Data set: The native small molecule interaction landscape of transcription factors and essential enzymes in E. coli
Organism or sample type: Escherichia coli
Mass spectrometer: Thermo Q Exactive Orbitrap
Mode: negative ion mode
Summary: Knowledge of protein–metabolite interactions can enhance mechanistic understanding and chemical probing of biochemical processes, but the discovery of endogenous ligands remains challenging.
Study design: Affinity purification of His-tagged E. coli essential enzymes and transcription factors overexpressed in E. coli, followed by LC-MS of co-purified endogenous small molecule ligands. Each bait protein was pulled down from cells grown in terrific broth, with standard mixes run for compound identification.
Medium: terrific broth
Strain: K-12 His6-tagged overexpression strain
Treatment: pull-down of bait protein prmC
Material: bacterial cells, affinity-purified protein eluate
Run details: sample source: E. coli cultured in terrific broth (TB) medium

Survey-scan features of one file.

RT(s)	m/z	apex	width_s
518	168.019	1.1e5	39
518	169.016	9.1e4	28
518	178.993	7.1e4	9
520	169.998	1.5e5	43
520	305.124	8.1e4	12
521	431.228	1.1e5	14
521	173.956	8.8e4	14
521	231.123	7.8e4	6
521	399.202	7.6e4	19
522	463.238	1.4e5	35
522	371.171	1.4e5	91
522	401.254	1.2e5	36
522	401.291	1.2e5	40
522	377.254	1.2e5	21
522	648.418	1.1e5	15
522	525.219	1.1e5	28
522	311.113	1.1e5	35
522	528.248	1.0e5	12
522	227.165	9.7e4	12
522	189.076	9.1e4	9
523	267.124	1.3e5	95
523	265.036	1.3e5	9
523	161.912	1.2e5	20
523	461.258	1.1e5	40
523	359.298	1.0e5	35
523	477.289	9.7e4	33
523	371.207	9.4e4	51
524	369.192	1.0e5	37
524	402.006	9.9e4	13
525	295.121	1.2e5	5
525	375.166	1.1e5	13
525	195.102	1.0e5	44
525	415.233	1.0e5	37
525	172.097	8.7e4	12
526	433.298	1.2e5	17
529	535.312	1.4e5	68
529	641.573	1.4e5	31
529	374.272	1.3e5	31
529	479.287	1.3e5	20
529	216.095	1.3e5	72
529	357.319	1.2e5	40
529	169.016	1.2e5	19
529	274.138	1.2e5	12
529	268.155	1.1e5	22
531	387.166	8.5e4	30
532	261.134	1.1e5	81
532	226.071	1.1e5	7
532	138.969	9.8e4	15
532	247.118	9.6e4	13
532	172.060	8.7e4	26
533	613.289	1.3e5	51
533	470.260	1.3e5	46
533	715.591	1.3e5	37
533	152.985	1.2e5	46
533	244.119	1.1e5	38
533	333.155	1.0e5	87
533	275.149	1.0e5	53
533	122.023	9.0e4	13
535	199.133	9.6e4	90
536	243.051	1.1e5	23
537	130.050	1.0e5	17
537	341.124	9.6e4	24
537	369.155	8.5e4	14
538	611.310	1.1e5	6
538	229.144	1.1e5	51
538	135.893	1.1e5	14
538	359.134	1.1e5	8
538	339.290	1.0e5	12
539	299.026	1.4e5	53
539	509.242	1.3e5	9
539	445.240	1.3e5	63
539	325.129	1.1e5	60
539	355.140	9.8e4	48
540	203.092	1.4e5	109
540	130.991	1.3e5	31
540	216.087	9.4e4	8
542	392.291	1.3e5	67
542	198.113	1.1e5	23
542	143.047	7.7e4	8
543	355.176	1.4e5	70
544	369.241	1.2e5	39
544	227.165	1.0e5	17
544	146.023	9.8e4	19
544	257.066	8.7e4	14
544	283.137	8.6e4	8
545	385.186	1.2e5	74
545	165.054	1.1e5	72
546	231.123	1.2e5	64
546	388.278	1.1e5	8
546	227.055	1.1e5	20
546	279.163	9.7e4	16
546	214.024	9.1e4	10
549	178.993	8.8e4	23
550	401.181	1.1e5	13
550	319.139	1.0e5	6
550	122.023	9.7e4	15
550	163.075	9.2e4	9
551	246.106	1.2e5	42
551	199.133	1.2e5	13
551	421.244	9.4e4	13
551	212.092	8.7e4	9
552	327.108	1.0e5	44
553	529.267	1.4e5	7
553	172.060	1.1e5	27
553	158.081	1.0e5	38
553	229.144	9.5e4	8
553	415.197	8.8e4	9
554	275.150	1.1e5	36
554	243.051	9.5e4	8
555	283.191	1.1e5	49
555	271.155	1.0e5	19
558	247.118	1.2e5	19
558	196.024	1.1e5	16
558	193.061	8.2e4	7
558	139.006	7.6e4	10
559	303.108	1.2e5	73
559	123.007	1.1e5	36
559	207.138	1.0e5	13
560	169.069	1.2e5	17
560	425.231	1.2e5	30
560	257.066	1.1e5	15
560	590.301	1.0e5	13
560	341.124	1.0e5	9
560	447.260	1.0e5	14
562	161.893	1.1e5	9
564	172.097	1.1e5	16
564	401.181	9.3e4	20
564	169.998	8.2e4	14
565	149.060	9.8e4	8
565	201.039	9.7e4	30
565	179.070	8.4e4	7
565	143.047	8.2e4	15
566	124.998	9.1e4	9
566	154.013	9.1e4	13
566	339.290	9.0e4	7
568	402.006	9.8e4	8
569	339.145	8.0e4	8
572	130.991	1.1e5	44
572	659.295	1.0e5	9
572	164.894	1.0e5	14
572	246.106	1.0e5	15
572	163.075	1.0e5	25
572	533.333	8.7e4	12
572	136.941	7.9e4	7
573	125.899	1.2e5	22
573	299.186	1.2e5	96
573	551.343	1.1e5	65
573	1179.787	1.1e5	12
573	470.260	9.3e4	13
573	203.055	9.2e4	9
573	467.317	8.9e4	15
574	1215.756	1.2e5	13
574	283.082	1.1e5	14
574	389.181	1.1e5	19
574	529.290	9.8e4	10
574	487.211	9.1e4	7
574	417.213	9.0e4	20
574	274.137	8.5e4	10
574	315.181	7.3e4	9
575	581.317	9.2e4	8
576	112.998	9.2e4	7
576	271.013	9.1e4	8
577	169.016	8.3e4	7
580	265.029	1.4e5	15
580	154.050	8.9e4	13
582	138.018	1.3e5	59
582	821.457	1.1e5	10
582	248.079	1.1e5	25
582	717.571	9.2e4	14
583	302.985	1.4e5	13
583	205.046	1.3e5	18
583	118.013	1.1e5	14
583	594.279	1.1e5	8
583	244.119	1.1e5	37
583	355.139	1.1e5	14
583	134.864	1.1e5	13
583	387.166	1.0e5	20
583	369.155	8.7e4	9
583	339.144	8.6e4	10
584	179.045	1.1e5	15
584	157.032	1.1e5	8
584	339.290	1.1e5	10
584	415.197	1.0e5	13
584	341.124	9.4e4	25
584	130.050	9.2e4	13
586	301.093	1.3e5	92
586	214.024	1.1e5	42
586	203.092	1.1e5	10
586	199.133	1.1e5	13
586	139.006	1.0e5	18
586	216.095	9.9e4	14
586	295.119	8.8e4	7
588	327.108	9.4e4	13
589	587.255	1.1e5	35
590	154.013	1.1e5	23
590	343.176	1.0e5	5
591	541.323	1.2e5	20
592	167.037	1.2e5	8
592	871.182	1.2e5	6
592	227.055	9.7e4	18
594	303.108	1.4e5	10
594	479.285	1.2e5	15
594	347.262	1.0e5	7
